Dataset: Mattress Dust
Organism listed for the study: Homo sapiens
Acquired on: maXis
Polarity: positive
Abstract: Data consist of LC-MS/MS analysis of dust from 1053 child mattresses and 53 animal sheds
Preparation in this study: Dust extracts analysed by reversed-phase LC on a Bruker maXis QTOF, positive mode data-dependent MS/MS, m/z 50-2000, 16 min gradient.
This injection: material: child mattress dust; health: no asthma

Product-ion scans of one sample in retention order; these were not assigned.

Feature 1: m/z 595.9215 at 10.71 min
strong (>30%): 133.0840 166.0880 283.2621 177.1127 421.2404 333.1922 144.0753

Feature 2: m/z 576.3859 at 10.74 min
strong (>30%): 576.3841
medium (5-30%): 166.0862 295.3128 177.1094 333.1898
weak (<5%): 144.0755 421.2473

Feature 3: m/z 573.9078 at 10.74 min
strong (>30%): 133.0846 166.0877 144.0789 177.1110 419.2274

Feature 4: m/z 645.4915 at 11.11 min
strong (>30%): 645.4911

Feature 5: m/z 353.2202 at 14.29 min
strong (>30%): 230.1391 148.0864
medium (5-30%): 124.0886 149.0888 231.1416
weak (<5%): 125.0870
